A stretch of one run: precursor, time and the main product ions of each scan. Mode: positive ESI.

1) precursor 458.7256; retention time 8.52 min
| m/z | rel. int. |
|---|---|
| 95.0842 | 22 |
| 129.1022 | 26 |
| 336.6581 | 20 |
| 337.1593 | 19 |
| 359.6604 | 32 |
| 386.1932 | 35 |
| 386.6862 | 18 |
| 409.1936 | 100 |
| 409.6967 | 66 |
| 458.7295 | 48 |

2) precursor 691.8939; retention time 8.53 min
| m/z | rel. int. |
|---|---|
| 129.1011 | 6 |
| 196.1329 | 6 |
| 253.1541 | 8 |
| 370.2318 | 5 |
| 666.8767 | 5 |
| 688.8896 | 64 |
| 689.3893 | 46 |
| 689.8903 | 22 |
| 690.3911 | 7 |
| 691.8973 | 100 |

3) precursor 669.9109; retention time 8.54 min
| m/z | rel. int. |
|---|---|
| 129.1012 | 20 |
| 187.1077 | 33 |
| 253.1546 | 20 |
| 329.1817 | 83 |
| 342.2384 | 32 |
| 370.2335 | 100 |
| 428.2498 | 21 |
| 483.3170 | 69 |
| 596.4013 | 20 |
| 642.3813 | 18 |

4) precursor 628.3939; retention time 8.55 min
| m/z | rel. int. |
|---|---|
| 232.1293 | 100 |
| 267.1701 | 74 |
| 285.1808 | 46 |
| 298.1765 | 15 |
| 331.1976 | 35 |
| 356.2541 | 29 |
| 384.2496 | 94 |
| 385.2520 | 22 |
| 497.3338 | 49 |
| 610.4167 | 15 |

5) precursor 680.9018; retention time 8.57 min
| m/z | rel. int. |
|---|---|
| 187.1078 | 48 |
| 267.1700 | 71 |
| 285.1809 | 42 |
| 329.1819 | 85 |
| 356.2541 | 25 |
| 384.2492 | 100 |
| 385.2514 | 22 |
| 428.2503 | 22 |
| 497.3330 | 50 |
| 498.3362 | 18 |

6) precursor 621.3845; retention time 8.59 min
| m/z | rel. int. |
|---|---|
| 129.1009 | 21 |
| 186.1486 | 23 |
| 232.1289 | 100 |
| 253.1551 | 21 |
| 331.1963 | 25 |
| 342.2386 | 31 |
| 370.2322 | 56 |
| 371.2356 | 23 |
| 483.3183 | 41 |
| 545.3280 | 23 |

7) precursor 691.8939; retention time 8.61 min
| m/z | rel. int. |
|---|---|
| 187.1078 | 82 |
| 267.1701 | 89 |
| 285.1810 | 51 |
| 329.1825 | 35 |
| 351.1633 | 34 |
| 384.2492 | 100 |
| 497.3326 | 52 |
| 687.9128 | 96 |
| 688.4139 | 78 |
| 688.9104 | 60 |

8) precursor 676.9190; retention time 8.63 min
| m/z | rel. int. |
|---|---|
| 187.1077 | 32 |
| 267.1702 | 56 |
| 285.1807 | 34 |
| 329.1817 | 74 |
| 356.2544 | 23 |
| 384.2489 | 100 |
| 385.2521 | 19 |
| 497.3326 | 62 |
| 610.4163 | 22 |
| 676.9229 | 17 |

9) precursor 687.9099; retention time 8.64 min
| m/z | rel. int. |
|---|---|
| 187.1077 | 61 |
| 267.1700 | 76 |
| 285.1811 | 35 |
| 329.1820 | 23 |
| 351.1635 | 29 |
| 356.2543 | 24 |
| 384.2491 | 76 |
| 497.3330 | 40 |
| 581.3476 | 19 |
| 687.9128 | 100 |

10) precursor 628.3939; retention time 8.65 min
| m/z | rel. int. |
|---|---|
| 214.1433 | 14 |
| 232.1295 | 78 |
| 267.1700 | 67 |
| 285.1806 | 44 |
| 331.1983 | 24 |
| 356.2535 | 32 |
| 384.2493 | 100 |
| 385.2518 | 20 |
| 497.3335 | 52 |
| 610.4177 | 16 |

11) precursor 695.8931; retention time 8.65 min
| m/z | rel. int. |
|---|---|
| 267.1692 | 3 |
| 384.2502 | 2 |
| 673.8826 | 2 |
| 674.3848 | 2 |
| 676.8896 | 2 |
| 686.8901 | 2 |
| 687.3900 | 1 |
| 688.9020 | 2 |
| 691.8951 | 2 |
| 695.8964 | 100 |

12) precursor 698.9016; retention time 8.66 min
| m/z | rel. int. |
|---|---|
| 267.1697 | 6 |
| 695.8973 | 96 |
| 696.3986 | 72 |
| 696.8984 | 30 |
| 697.4005 | 10 |
| 698.9056 | 100 |

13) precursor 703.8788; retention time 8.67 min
| m/z | rel. int. |
|---|---|
| 187.1081 | 8 |
| 267.1700 | 16 |
| 497.3306 | 9 |
| 640.8507 | 9 |
| 681.8725 | 9 |
| 698.9035 | 16 |
| 699.4056 | 100 |
| 699.9093 | 94 |
| 700.4072 | 30 |
| 703.8843 | 91 |

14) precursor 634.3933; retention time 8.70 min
| m/z | rel. int. |
|---|---|
| 129.1011 | 61 |
| 143.0805 | 34 |
| 187.1080 | 29 |
| 196.1332 | 31 |
| 253.1545 | 50 |
| 258.1444 | 100 |
| 342.2387 | 45 |
| 357.2135 | 31 |
| 370.2344 | 91 |
| 483.3178 | 33 |

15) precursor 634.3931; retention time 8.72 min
| m/z | rel. int. |
|---|---|
| 129.1009 | 25 |
| 214.1428 | 23 |
| 253.1552 | 23 |
| 258.1447 | 92 |
| 342.2381 | 32 |
| 357.2124 | 26 |
| 370.2335 | 100 |
| 371.2362 | 23 |
| 483.3163 | 55 |
| 571.3447 | 22 |

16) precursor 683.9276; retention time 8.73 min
| m/z | rel. int. |
|---|---|
| 187.1074 | 57 |
| 201.1228 | 38 |
| 214.1439 | 24 |
| 281.1854 | 89 |
| 299.1969 | 42 |
| 329.1819 | 89 |
| 370.2331 | 36 |
| 398.2647 | 100 |
| 399.2665 | 24 |
| 511.3487 | 39 |

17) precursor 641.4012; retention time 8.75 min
| m/z | rel. int. |
|---|---|
| 143.1171 | 20 |
| 258.1449 | 86 |
| 267.1700 | 77 |
| 285.1810 | 48 |
| 356.2544 | 23 |
| 357.2134 | 32 |
| 384.2490 | 100 |
| 497.3342 | 57 |
| 498.3354 | 19 |
| 610.4160 | 19 |

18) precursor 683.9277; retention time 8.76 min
| m/z | rel. int. |
|---|---|
| 187.1077 | 51 |
| 201.1227 | 57 |
| 214.1434 | 38 |
| 281.1857 | 99 |
| 299.1959 | 52 |
| 329.1823 | 100 |
| 370.2332 | 57 |
| 398.2639 | 95 |
| 483.3199 | 37 |
| 511.3482 | 57 |

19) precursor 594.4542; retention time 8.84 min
| m/z | rel. int. |
|---|---|
| 115.0847 | 6 |
| 129.1014 | 100 |
| 130.1050 | 7 |
| 243.1815 | 51 |
| 244.1859 | 6 |
| 324.2904 | 7 |
| 594.4581 | 31 |

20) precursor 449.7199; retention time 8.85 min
| m/z | rel. int. |
|---|---|
| 327.6529 | 8 |
| 336.6576 | 5 |
| 350.6538 | 15 |
| 351.1554 | 5 |
| 377.1871 | 15 |
| 377.6875 | 8 |
| 400.1889 | 83 |
| 400.6906 | 38 |
| 401.1903 | 10 |
| 449.7227 | 100 |

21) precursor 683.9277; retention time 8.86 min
| m/z | rel. int. |
|---|---|
| 201.1232 | 41 |
| 267.1703 | 59 |
| 285.1807 | 36 |
| 343.1977 | 75 |
| 356.2545 | 24 |
| 384.2491 | 100 |
| 385.2520 | 21 |
| 442.2661 | 20 |
| 497.3326 | 58 |
| 610.4161 | 18 |

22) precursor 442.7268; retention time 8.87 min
| m/z | rel. int. |
|---|---|
| 190.1238 | 76 |
| 319.6667 | 56 |
| 320.1621 | 49 |
| 320.6614 | 59 |
| 321.1619 | 56 |
| 369.1966 | 100 |
| 369.6957 | 67 |
| 370.1923 | 74 |
| 392.2047 | 50 |
| 442.7311 | 50 |

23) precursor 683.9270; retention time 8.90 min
| m/z | rel. int. |
|---|---|
| 201.1232 | 40 |
| 267.1703 | 63 |
| 285.1808 | 34 |
| 343.1977 | 69 |
| 356.2548 | 24 |
| 384.2494 | 100 |
| 385.2520 | 19 |
| 442.2659 | 20 |
| 497.3329 | 61 |
| 610.4160 | 20 |

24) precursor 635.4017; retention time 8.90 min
| m/z | rel. int. |
|---|---|
| 246.1449 | 94 |
| 267.1706 | 84 |
| 285.1812 | 52 |
| 345.2135 | 26 |
| 356.2551 | 30 |
| 384.2490 | 100 |
| 385.2504 | 21 |
| 497.3333 | 52 |
| 498.3369 | 17 |
| 559.3451 | 17 |

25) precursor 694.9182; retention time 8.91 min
| m/z | rel. int. |
|---|---|
| 201.1234 | 63 |
| 267.1706 | 59 |
| 285.1802 | 33 |
| 343.1983 | 21 |
| 356.2527 | 22 |
| 365.1795 | 30 |
| 384.2492 | 69 |
| 497.3329 | 33 |
| 588.3555 | 18 |
| 694.9216 | 100 |

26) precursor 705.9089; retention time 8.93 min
| m/z | rel. int. |
|---|---|
| 267.1688 | 5 |
| 563.5024 | 4 |
| 656.4387 | 3 |
| 693.8980 | 3 |
| 702.9046 | 65 |
| 703.4063 | 63 |
| 703.9089 | 29 |
| 705.9139 | 100 |

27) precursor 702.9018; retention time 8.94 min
| m/z | rel. int. |
|---|---|
| 120.0796 | 4 |
| 267.1695 | 4 |
| 285.1776 | 5 |
| 285.2022 | 3 |
| 384.2489 | 8 |
| 563.5014 | 13 |
| 680.8995 | 4 |
| 698.8992 | 6 |
| 699.9062 | 6 |
| 702.9033 | 100 |

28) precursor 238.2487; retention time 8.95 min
| m/z | rel. int. |
|---|---|
| 95.0831 | 23 |
| 105.0683 | 100 |
| 106.0715 | 17 |
| 107.0461 | 14 |
| 109.0666 | 17 |
| 121.0623 | 14 |
| 121.0882 | 21 |
| 123.0757 | 14 |
| 156.1097 | 14 |
| 157.0467 | 30 |

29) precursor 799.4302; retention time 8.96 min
| m/z | rel. int. |
|---|---|
| 167.0586 | 43 |
| 169.1334 | 63 |
| 301.1550 | 66 |
| 314.2092 | 43 |
| 393.1951 | 100 |
| 393.6952 | 63 |
| 408.1761 | 65 |
| 700.3088 | 56 |
| 700.3652 | 38 |
| 785.3746 | 79 |

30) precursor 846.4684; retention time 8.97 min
| m/z | rel. int. |
|---|---|
| 120.0802 | 100 |
| 169.1351 | 44 |
| 170.1345 | 24 |
| 314.1526 | 26 |
| 413.2182 | 25 |
| 437.1939 | 65 |
| 783.4047 | 98 |
| 784.4106 | 26 |
| 799.3624 | 56 |
| 800.3746 | 32 |

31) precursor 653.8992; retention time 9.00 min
| m/z | rel. int. |
|---|---|
| 129.1018 | 36 |
| 172.1328 | 22 |
| 200.1284 | 31 |
| 239.1388 | 27 |
| 328.2237 | 39 |
| 329.1824 | 25 |
| 356.2178 | 100 |
| 357.2197 | 23 |
| 469.3003 | 40 |
| 554.3427 | 26 |

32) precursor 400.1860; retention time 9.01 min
| m/z | rel. int. |
|---|---|
| 120.0812 | 5 |
| 129.1025 | 10 |
| 132.1018 | 4 |
| 326.1553 | 4 |
| 327.6507 | 8 |
| 336.6579 | 8 |
| 350.6542 | 14 |
| 351.1580 | 3 |
| 377.1872 | 7 |
| 400.1889 | 100 |

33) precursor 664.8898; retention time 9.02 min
| m/z | rel. int. |
|---|---|
| 119.0843 | 28 |
| 200.1290 | 30 |
| 238.2509 | 26 |
| 256.2636 | 66 |
| 356.2183 | 51 |
| 370.2343 | 27 |
| 437.1959 | 37 |
| 565.3300 | 36 |
| 565.8374 | 25 |
| 664.8942 | 100 |

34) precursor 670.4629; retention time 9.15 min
| m/z | rel. int. |
|---|---|
| 116.0697 | 48 |
| 119.0843 | 44 |
| 129.1028 | 85 |
| 172.1319 | 59 |
| 238.2529 | 53 |
| 256.2648 | 100 |
| 267.1707 | 96 |
| 329.1795 | 49 |
| 437.2009 | 58 |
| 650.8571 | 67 |

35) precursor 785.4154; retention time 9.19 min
| m/z | rel. int. |
|---|---|
| 386.2086 | 1 |
| 442.2059 | 1 |
| 485.2765 | 1 |
| 587.2876 | 2 |
| 588.2827 | 2 |
| 640.3436 | 1 |
| 686.3514 | 8 |
| 687.3497 | 4 |
| 783.4008 | 3 |
| 785.4173 | 100 |

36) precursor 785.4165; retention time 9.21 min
| m/z | rel. int. |
|---|---|
| 386.2072 | 1 |
| 442.2118 | 1 |
| 541.2825 | 2 |
| 587.2824 | 3 |
| 588.2891 | 1 |
| 640.3437 | 1 |
| 686.3511 | 9 |
| 687.3509 | 3 |
| 783.4049 | 2 |
| 785.4177 | 100 |

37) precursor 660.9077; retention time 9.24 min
| m/z | rel. int. |
|---|---|
| 214.1434 | 15 |
| 253.1544 | 83 |
| 271.1650 | 39 |
| 329.1815 | 23 |
| 342.2384 | 39 |
| 370.2336 | 100 |
| 371.2371 | 29 |
| 483.3176 | 42 |
| 561.3524 | 15 |
| 660.9097 | 16 |

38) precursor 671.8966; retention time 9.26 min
| m/z | rel. int. |
|---|---|
| 129.1015 | 60 |
| 186.1490 | 45 |
| 196.1319 | 35 |
| 214.1446 | 46 |
| 253.1546 | 100 |
| 271.1650 | 42 |
| 342.2383 | 38 |
| 370.2337 | 77 |
| 565.3345 | 30 |
| 671.8995 | 46 |

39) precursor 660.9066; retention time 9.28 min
| m/z | rel. int. |
|---|---|
| 129.1015 | 26 |
| 214.1439 | 27 |
| 253.1549 | 39 |
| 271.1653 | 22 |
| 342.2388 | 38 |
| 370.2335 | 100 |
| 371.2362 | 19 |
| 483.3175 | 47 |
| 554.3436 | 27 |
| 660.9109 | 17 |

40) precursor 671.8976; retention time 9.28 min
| m/z | rel. int. |
|---|---|
| 129.1015 | 24 |
| 186.1491 | 22 |
| 214.1432 | 28 |
| 253.1546 | 32 |
| 342.2385 | 29 |
| 370.2332 | 58 |
| 483.3175 | 26 |
| 565.3335 | 30 |
| 565.8365 | 20 |
| 671.9014 | 100 |

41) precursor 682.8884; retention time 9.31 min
| m/z | rel. int. |
|---|---|
| 671.3776 | 3 |
| 679.8849 | 63 |
| 680.3868 | 39 |
| 680.8883 | 20 |
| 682.8935 | 100 |

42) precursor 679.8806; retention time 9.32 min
| m/z | rel. int. |
|---|---|
| 253.1548 | 2 |
| 370.2359 | 2 |
| 629.3585 | 2 |
| 648.8661 | 3 |
| 649.3658 | 2 |
| 670.8740 | 2 |
| 671.3815 | 2 |
| 671.8990 | 4 |
| 672.3958 | 2 |
| 679.8842 | 100 |

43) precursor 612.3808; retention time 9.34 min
| m/z | rel. int. |
|---|---|
| 129.1012 | 38 |
| 186.1489 | 43 |
| 214.1439 | 62 |
| 232.1296 | 28 |
| 253.1535 | 49 |
| 342.2382 | 49 |
| 370.2333 | 100 |
| 371.2353 | 25 |
| 483.3163 | 60 |
| 505.8150 | 30 |

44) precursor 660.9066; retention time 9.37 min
| m/z | rel. int. |
|---|---|
| 129.1014 | 20 |
| 214.1437 | 22 |
| 253.1545 | 47 |
| 271.1656 | 21 |
| 342.2383 | 37 |
| 370.2335 | 100 |
| 371.2374 | 21 |
| 483.3172 | 46 |
| 554.3430 | 24 |
| 660.9106 | 17 |

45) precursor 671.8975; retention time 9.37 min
| m/z | rel. int. |
|---|---|
| 129.1017 | 14 |
| 186.1490 | 15 |
| 214.1446 | 21 |
| 253.1545 | 33 |
| 271.1641 | 18 |
| 342.2384 | 25 |
| 370.2343 | 54 |
| 483.3175 | 24 |
| 565.3345 | 31 |
| 671.9005 | 100 |

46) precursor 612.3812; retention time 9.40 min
| m/z | rel. int. |
|---|---|
| 129.1004 | 22 |
| 214.1420 | 15 |
| 253.1546 | 42 |
| 271.1650 | 20 |
| 331.1972 | 16 |
| 342.2376 | 34 |
| 370.2341 | 100 |
| 483.3160 | 38 |
| 505.8129 | 16 |
| 603.8838 | 16 |

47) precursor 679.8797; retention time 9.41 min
| m/z | rel. int. |
|---|---|
| 129.1002 | 3 |
| 187.1060 | 4 |
| 265.1529 | 3 |
| 270.2788 | 13 |
| 370.2406 | 4 |
| 384.2466 | 5 |
| 672.3950 | 4 |
| 672.8970 | 3 |
| 675.8907 | 3 |
| 679.8836 | 100 |

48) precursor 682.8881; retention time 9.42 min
| m/z | rel. int. |
|---|---|
| 119.0829 | 4 |
| 214.1395 | 4 |
| 251.1759 | 5 |
| 270.2775 | 4 |
| 370.2326 | 6 |
| 679.8843 | 71 |
| 679.9530 | 4 |
| 680.3867 | 57 |
| 680.8873 | 21 |
| 682.8927 | 100 |

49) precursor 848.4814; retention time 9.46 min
| m/z | rel. int. |
|---|---|
| 120.0796 | 12 |
| 155.1173 | 11 |
| 183.1128 | 8 |
| 301.1545 | 22 |
| 420.2281 | 11 |
| 448.2229 | 11 |
| 611.3543 | 15 |
| 629.3648 | 18 |
| 630.3677 | 7 |
| 848.4835 | 100 |

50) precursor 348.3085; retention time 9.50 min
| m/z | rel. int. |
|---|---|
| 136.9731 | 6 |
| 289.2634 | 100 |
| 290.2668 | 25 |
| 348.3105 | 10 |

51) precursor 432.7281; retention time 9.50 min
| m/z | rel. int. |
|---|---|
| 142.0850 | 45 |
| 190.1217 | 42 |
| 297.2407 | 37 |
| 313.1565 | 31 |
| 320.1667 | 30 |
| 360.1945 | 35 |
| 362.6866 | 31 |
| 383.1986 | 100 |
| 383.7010 | 35 |
| 432.7342 | 42 |

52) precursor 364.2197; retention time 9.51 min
| m/z | rel. int. |
|---|---|
| 95.0835 | 22 |
| 134.0844 | 20 |
| 238.2530 | 100 |
| 256.2635 | 89 |
| 274.2538 | 18 |
| 281.0967 | 19 |
| 285.0320 | 12 |
| 301.2635 | 82 |
| 302.2671 | 18 |
| 360.3125 | 19 |

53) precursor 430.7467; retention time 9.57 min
| m/z | rel. int. |
|---|---|
| 120.0799 | 92 |
| 169.1334 | 25 |
| 190.1226 | 100 |
| 191.1257 | 14 |
| 197.1282 | 18 |
| 217.1546 | 30 |
| 218.1174 | 38 |
| 301.1544 | 93 |
| 302.1577 | 15 |
| 420.2276 | 10 |

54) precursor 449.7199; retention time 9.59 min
| m/z | rel. int. |
|---|---|
| 327.6537 | 9 |
| 350.6558 | 9 |
| 351.1566 | 5 |
| 377.1848 | 24 |
| 377.6879 | 13 |
| 400.1899 | 76 |
| 400.6913 | 20 |
| 401.1927 | 11 |
| 442.7315 | 5 |
| 449.7224 | 100 |

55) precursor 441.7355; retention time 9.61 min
| m/z | rel. int. |
|---|---|
| 120.0788 | 14 |
| 190.1227 | 76 |
| 218.1176 | 14 |
| 319.6639 | 25 |
| 369.1964 | 52 |
| 369.6990 | 17 |
| 370.1979 | 21 |
| 392.1994 | 20 |
| 392.7001 | 11 |
| 441.7350 | 100 |

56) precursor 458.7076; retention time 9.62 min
| m/z | rel. int. |
|---|---|
| 238.0802 | 22 |
| 286.1048 | 25 |
| 287.1035 | 27 |
| 336.1406 | 28 |
| 385.1724 | 75 |
| 385.6741 | 30 |
| 386.1713 | 100 |
| 386.6732 | 36 |
| 387.1744 | 34 |
| 458.7085 | 27 |

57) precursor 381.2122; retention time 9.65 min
| m/z | rel. int. |
|---|---|
| 117.0692 | 8 |
| 130.0844 | 6 |
| 131.0854 | 15 |
| 132.1013 | 100 |
| 133.1041 | 6 |
| 211.1495 | 8 |
| 314.2486 | 6 |
| 360.2531 | 13 |
| 378.2632 | 7 |

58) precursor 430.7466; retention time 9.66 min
| m/z | rel. int. |
|---|---|
| 120.0800 | 100 |
| 169.1335 | 26 |
| 190.1227 | 99 |
| 191.1264 | 12 |
| 197.1282 | 15 |
| 217.1546 | 35 |
| 218.1170 | 43 |
| 301.1545 | 95 |
| 302.1582 | 15 |
| 420.2274 | 10 |

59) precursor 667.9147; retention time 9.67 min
| m/z | rel. int. |
|---|---|
| 196.1336 | 18 |
| 214.1436 | 21 |
| 267.1704 | 94 |
| 268.1733 | 18 |
| 285.1807 | 50 |
| 356.2541 | 31 |
| 384.2494 | 100 |
| 385.2528 | 22 |
| 497.3327 | 35 |
| 561.3505 | 26 |

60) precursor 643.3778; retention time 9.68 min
| m/z | rel. int. |
|---|---|
| 197.1287 | 31 |
| 286.1022 | 28 |
| 400.6963 | 32 |
| 449.7195 | 36 |
| 450.2285 | 66 |
| 450.7306 | 35 |
| 457.7106 | 72 |
| 459.2199 | 37 |
| 639.3866 | 100 |
| 641.3839 | 65 |

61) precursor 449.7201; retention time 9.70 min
| m/z | rel. int. |
|---|---|
| 175.0342 | 6 |
| 311.2594 | 12 |
| 350.6537 | 19 |
| 351.1568 | 9 |
| 377.1871 | 16 |
| 377.6868 | 6 |
| 400.1882 | 74 |
| 400.6902 | 34 |
| 401.1924 | 10 |
| 449.7218 | 100 |

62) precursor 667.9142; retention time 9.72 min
| m/z | rel. int. |
|---|---|
| 214.1438 | 19 |
| 267.1704 | 84 |
| 285.1808 | 45 |
| 356.2540 | 30 |
| 384.2491 | 100 |
| 385.2523 | 20 |
| 497.3332 | 43 |
| 561.3504 | 29 |
| 561.8515 | 18 |
| 667.9176 | 19 |

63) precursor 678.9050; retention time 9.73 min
| m/z | rel. int. |
|---|---|
| 214.1435 | 23 |
| 267.1703 | 68 |
| 285.1812 | 35 |
| 356.2552 | 24 |
| 384.2492 | 67 |
| 385.2509 | 21 |
| 497.3320 | 24 |
| 572.3398 | 29 |
| 572.8434 | 22 |
| 678.9089 | 100 |

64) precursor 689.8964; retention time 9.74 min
| m/z | rel. int. |
|---|---|
| 352.2440 | 13 |
| 364.2455 | 20 |
| 365.2513 | 4 |
| 384.2506 | 4 |
| 686.8924 | 88 |
| 687.3945 | 63 |
| 687.8951 | 27 |
| 689.9000 | 100 |

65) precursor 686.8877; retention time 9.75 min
| m/z | rel. int. |
|---|---|
| 132.1008 | 17 |
| 281.1823 | 3 |
| 299.1959 | 3 |
| 324.2534 | 19 |
| 325.2530 | 5 |
| 342.2628 | 48 |
| 343.2674 | 9 |
| 677.8864 | 5 |
| 682.8967 | 3 |
| 686.8929 | 100 |

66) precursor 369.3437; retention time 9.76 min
| m/z | rel. int. |
|---|---|
| 95.0839 | 19 |
| 109.1006 | 15 |
| 129.1021 | 12 |
| 195.0614 | 9 |
| 238.2523 | 36 |
| 252.2652 | 10 |
| 256.2639 | 52 |
| 315.2796 | 100 |
| 365.2493 | 14 |
| 369.3473 | 10 |

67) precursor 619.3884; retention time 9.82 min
| m/z | rel. int. |
|---|---|
| 196.1337 | 35 |
| 232.1273 | 27 |
| 267.1693 | 100 |
| 285.1808 | 47 |
| 364.2499 | 21 |
| 384.2511 | 69 |
| 385.2500 | 27 |
| 449.2459 | 24 |
| 497.3297 | 27 |
| 512.8229 | 38 |

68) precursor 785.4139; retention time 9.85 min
| m/z | rel. int. |
|---|---|
| 120.0830 | 3 |
| 129.1009 | 7 |
| 351.1629 | 3 |
| 541.3371 | 4 |
| 587.2805 | 4 |
| 686.3497 | 12 |
| 686.5217 | 4 |
| 687.3641 | 3 |
| 687.4149 | 3 |
| 785.4171 | 100 |

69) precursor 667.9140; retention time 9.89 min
| m/z | rel. int. |
|---|---|
| 214.1447 | 23 |
| 267.1701 | 97 |
| 285.1806 | 49 |
| 356.2543 | 33 |
| 384.2487 | 100 |
| 385.2522 | 24 |
| 497.3328 | 47 |
| 561.3516 | 30 |
| 561.8502 | 17 |
| 667.9166 | 19 |

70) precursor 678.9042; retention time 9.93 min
| m/z | rel. int. |
|---|---|
| 196.1338 | 30 |
| 214.1448 | 29 |
| 267.1711 | 91 |
| 285.1814 | 42 |
| 384.2498 | 100 |
| 398.2656 | 27 |
| 497.3330 | 34 |
| 568.8572 | 24 |
| 572.3425 | 21 |
| 678.9102 | 57 |

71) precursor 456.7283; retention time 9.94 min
| m/z | rel. int. |
|---|---|
| 327.6532 | 6 |
| 357.6617 | 6 |
| 377.1841 | 10 |
| 384.1954 | 8 |
| 400.1895 | 38 |
| 400.6900 | 14 |
| 407.1977 | 27 |
| 407.6988 | 9 |
| 408.1986 | 6 |
| 456.7315 | 100 |

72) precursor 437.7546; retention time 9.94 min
| m/z | rel. int. |
|---|---|
| 120.0797 | 100 |
| 121.0823 | 11 |
| 169.1335 | 28 |
| 190.1231 | 37 |
| 197.1283 | 26 |
| 204.1380 | 19 |
| 217.1553 | 11 |
| 218.1181 | 13 |
| 301.1544 | 44 |
| 315.1700 | 29 |

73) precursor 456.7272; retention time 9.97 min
| m/z | rel. int. |
|---|---|
| 334.6600 | 35 |
| 336.6581 | 13 |
| 357.6598 | 23 |
| 384.1948 | 28 |
| 384.6963 | 17 |
| 400.1912 | 19 |
| 400.6950 | 13 |
| 407.1970 | 100 |
| 407.6983 | 40 |
| 456.7315 | 60 |

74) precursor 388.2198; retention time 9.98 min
| m/z | rel. int. |
|---|---|
| 95.0831 | 27 |
| 109.0991 | 26 |
| 110.1008 | 23 |
| 136.9734 | 66 |
| 149.0222 | 54 |
| 230.9620 | 31 |
| 252.2698 | 43 |
| 253.2704 | 100 |
| 270.2787 | 52 |
| 271.2799 | 47 |

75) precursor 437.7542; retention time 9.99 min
| m/z | rel. int. |
|---|---|
| 120.0798 | 100 |
| 169.1332 | 35 |
| 171.1483 | 17 |
| 190.1233 | 19 |
| 197.1275 | 24 |
| 204.1376 | 49 |
| 217.1559 | 18 |
| 232.1322 | 17 |
| 301.1562 | 15 |
| 315.1714 | 72 |

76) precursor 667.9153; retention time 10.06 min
| m/z | rel. int. |
|---|---|
| 143.1169 | 14 |
| 196.1324 | 15 |
| 267.1702 | 81 |
| 285.1809 | 43 |
| 356.2543 | 27 |
| 384.2492 | 100 |
| 385.2527 | 21 |
| 497.3334 | 37 |
| 561.3500 | 24 |
| 561.8517 | 15 |

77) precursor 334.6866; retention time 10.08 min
| m/z | rel. int. |
|---|---|
| 129.1000 | 23 |
| 209.1103 | 15 |
| 248.1468 | 25 |
| 267.1457 | 14 |
| 295.6824 | 41 |
| 296.1842 | 33 |
| 304.6888 | 100 |
| 305.1895 | 33 |
| 313.6929 | 51 |
| 314.1980 | 15 |

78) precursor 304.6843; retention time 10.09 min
| m/z | rel. int. |
|---|---|
| 105.0693 | 52 |
| 204.1449 | 52 |
| 209.1454 | 61 |
| 217.1336 | 63 |
| 256.1799 | 60 |
| 259.1549 | 65 |
| 275.1301 | 54 |
| 279.1895 | 73 |
| 296.1818 | 100 |
| 297.2013 | 74 |

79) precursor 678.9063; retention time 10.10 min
| m/z | rel. int. |
|---|---|
| 143.1171 | 23 |
| 186.1491 | 19 |
| 196.1335 | 45 |
| 214.1439 | 20 |
| 267.1702 | 100 |
| 285.1806 | 30 |
| 356.2546 | 22 |
| 384.2486 | 41 |
| 572.3398 | 19 |
| 678.9050 | 16 |

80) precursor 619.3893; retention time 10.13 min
| m/z | rel. int. |
|---|---|
| 143.1174 | 26 |
| 214.1426 | 20 |
| 267.1702 | 81 |
| 285.1808 | 58 |
| 356.2542 | 33 |
| 384.2482 | 100 |
| 385.2537 | 17 |
| 497.3341 | 41 |
| 512.8235 | 29 |
| 513.3250 | 19 |

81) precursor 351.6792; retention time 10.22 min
| m/z | rel. int. |
|---|---|
| 95.0841 | 61 |
| 107.0847 | 8 |
| 109.0997 | 35 |
| 119.0853 | 9 |
| 130.0848 | 12 |
| 132.1010 | 100 |
| 133.1016 | 8 |
| 312.6760 | 16 |
| 321.6814 | 16 |
| 330.6866 | 7 |

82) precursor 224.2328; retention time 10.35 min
| m/z | rel. int. |
|---|---|
| 95.0841 | 100 |
| 103.0053 | 18 |
| 109.1000 | 32 |
| 123.1145 | 30 |
| 146.9535 | 17 |
| 162.9440 | 26 |
| 164.0129 | 18 |
| 192.0924 | 23 |
| 201.0735 | 18 |
| 224.2361 | 23 |

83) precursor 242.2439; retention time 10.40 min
| m/z | rel. int. |
|---|---|
| 98.0578 | 51 |
| 103.0550 | 40 |
| 105.0689 | 100 |
| 106.0705 | 31 |
| 107.0433 | 21 |
| 120.0810 | 56 |
| 153.8911 | 24 |
| 154.0751 | 61 |
| 165.0717 | 20 |
| 191.0928 | 20 |

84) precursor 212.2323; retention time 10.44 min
| m/z | rel. int. |
|---|---|
| 98.0593 | 100 |
| 110.0583 | 13 |
| 114.0901 | 33 |
| 115.0524 | 10 |
| 119.0587 | 14 |
| 127.0885 | 17 |
| 138.1269 | 48 |
| 154.0737 | 33 |
| 155.1503 | 12 |
| 183.1479 | 24 |

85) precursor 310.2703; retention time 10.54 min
| m/z | rel. int. |
|---|---|
| 95.0818 | 19 |
| 112.0080 | 33 |
| 123.0548 | 19 |
| 136.9734 | 46 |
| 140.9942 | 20 |
| 154.9861 | 42 |
| 229.0948 | 18 |
| 294.3135 | 46 |
| 306.2393 | 83 |
| 307.2455 | 100 |

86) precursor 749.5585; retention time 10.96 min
| m/z | rel. int. |
|---|---|
| 380.2765 | 62 |
| 381.2803 | 12 |
| 392.2766 | 100 |
| 393.2799 | 20 |

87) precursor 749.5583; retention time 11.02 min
| m/z | rel. int. |
|---|---|
| 133.0860 | 4 |
| 320.2551 | 42 |
| 321.2583 | 9 |
| 336.2218 | 7 |
| 380.2767 | 51 |
| 381.2794 | 22 |
| 392.2774 | 100 |
| 393.2797 | 17 |

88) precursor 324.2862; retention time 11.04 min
| m/z | rel. int. |
|---|---|
| 95.0874 | 6 |
| 134.9795 | 7 |
| 142.0863 | 7 |
| 186.2250 | 15 |
| 227.1714 | 6 |
| 305.2623 | 14 |
| 320.2555 | 100 |
| 320.3076 | 7 |
| 321.2597 | 98 |
| 322.2624 | 6 |

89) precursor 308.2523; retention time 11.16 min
| m/z | rel. int. |
|---|---|
| 95.0834 | 19 |
| 97.0984 | 7 |
| 105.0685 | 6 |
| 121.0998 | 10 |
| 135.1156 | 6 |
| 137.0138 | 5 |
| 209.1181 | 5 |
| 250.2532 | 12 |
| 251.2556 | 7 |
| 308.2555 | 100 |

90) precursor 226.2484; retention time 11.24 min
| m/z | rel. int. |
|---|---|
| 97.0986 | 27 |
| 116.0005 | 28 |
| 121.0264 | 19 |
| 125.0687 | 25 |
| 129.9738 | 18 |
| 140.1075 | 21 |
| 146.0262 | 22 |
| 169.1024 | 21 |
| 181.1264 | 24 |
| 226.2517 | 100 |

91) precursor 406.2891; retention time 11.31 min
| m/z | rel. int. |
|---|---|
| 95.0830 | 1 |
| 132.1001 | 1 |
| 154.0836 | 2 |
| 170.0482 | 1 |
| 188.0581 | 1 |
| 293.2090 | 14 |
| 294.2122 | 2 |
| 380.2480 | 1 |
| 388.2842 | 1 |
| 406.2925 | 100 |

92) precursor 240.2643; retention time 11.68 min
| m/z | rel. int. |
|---|---|
| 97.1013 | 40 |
| 98.0586 | 58 |
| 105.0680 | 100 |
| 119.0588 | 25 |
| 120.0803 | 55 |
| 127.9835 | 26 |
| 151.0340 | 28 |
| 154.0755 | 29 |
| 162.9897 | 25 |
| 169.9855 | 25 |

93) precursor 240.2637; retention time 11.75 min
| m/z | rel. int. |
|---|---|
| 95.0827 | 25 |
| 105.0693 | 100 |
| 110.0693 | 16 |
| 120.0812 | 17 |
| 121.0829 | 16 |
| 151.0491 | 29 |
| 162.9751 | 20 |
| 184.0251 | 17 |
| 191.0823 | 16 |
| 240.2674 | 30 |

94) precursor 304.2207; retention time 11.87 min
| m/z | rel. int. |
|---|---|
| 96.0853 | 7 |
| 97.0999 | 21 |
| 105.0687 | 14 |
| 123.0512 | 7 |
| 128.1048 | 7 |
| 240.2679 | 100 |
| 241.2703 | 36 |
| 272.8765 | 7 |
| 282.2783 | 22 |
| 283.2705 | 8 |

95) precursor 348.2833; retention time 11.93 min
| m/z | rel. int. |
|---|---|
| 109.0986 | 32 |
| 123.1137 | 43 |
| 167.0894 | 35 |
| 204.0986 | 36 |
| 235.2433 | 34 |
| 278.2855 | 100 |
| 280.2965 | 63 |
| 298.1282 | 31 |
| 328.8165 | 57 |
| 333.2914 | 42 |

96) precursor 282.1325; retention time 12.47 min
| m/z | rel. int. |
|---|---|
| 191.0859 | 14 |
| 200.0853 | 14 |
| 207.0914 | 32 |
| 214.0994 | 25 |
| 215.1065 | 30 |
| 220.0883 | 18 |
| 222.1154 | 69 |
| 229.1228 | 28 |
| 231.1198 | 23 |
| 252.1256 | 100 |

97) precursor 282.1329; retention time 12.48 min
| m/z | rel. int. |
|---|---|
| 215.1064 | 7 |
| 222.1151 | 29 |
| 223.1204 | 8 |
| 229.1231 | 12 |
| 231.1202 | 13 |
| 241.1229 | 14 |
| 242.1300 | 5 |
| 243.1200 | 14 |
| 252.1260 | 100 |
| 253.1296 | 7 |

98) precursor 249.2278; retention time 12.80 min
| m/z | rel. int. |
|---|---|
| 95.0591 | 100 |
| 96.0629 | 9 |
| 107.0588 | 17 |
| 108.0664 | 11 |
| 121.0747 | 6 |

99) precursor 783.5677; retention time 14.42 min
| m/z | rel. int. |
|---|---|
| 301.1409 | 4 |
| 393.2969 | 100 |
| 394.3007 | 21 |
| 413.2658 | 56 |
| 414.2687 | 13 |

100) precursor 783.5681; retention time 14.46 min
| m/z | rel. int. |
|---|---|
| 393.2969 | 100 |
| 394.3008 | 22 |
| 413.2661 | 52 |
| 414.2690 | 13 |

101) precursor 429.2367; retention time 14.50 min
| m/z | rel. int. |
|---|---|
| 158.9637 | 100 |
| 164.9859 | 40 |
| 166.9819 | 13 |
| 179.0001 | 29 |
| 180.0006 | 25 |
| 180.9815 | 11 |
| 180.9981 | 16 |
| 194.9974 | 12 |
| 226.9516 | 88 |
| 427.2533 | 38 |

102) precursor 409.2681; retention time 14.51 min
| m/z | rel. int. |
|---|---|
| 97.0641 | 7 |
| 135.0019 | 10 |
| 171.0052 | 27 |
| 175.0344 | 22 |
| 189.0150 | 38 |
| 215.9583 | 7 |
| 301.1405 | 100 |
| 302.1458 | 11 |
| 406.2520 | 10 |
| 407.2231 | 7 |

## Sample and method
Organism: Photorhabdus or Xenorhabdus
Mass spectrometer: impact
Preparation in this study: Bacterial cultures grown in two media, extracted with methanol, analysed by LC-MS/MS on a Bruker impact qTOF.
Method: Bruker impact qTOF LC-MS/MS
Material: bacterial culture extract
Extract: methanol
Data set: PhotoXeno Thai screen
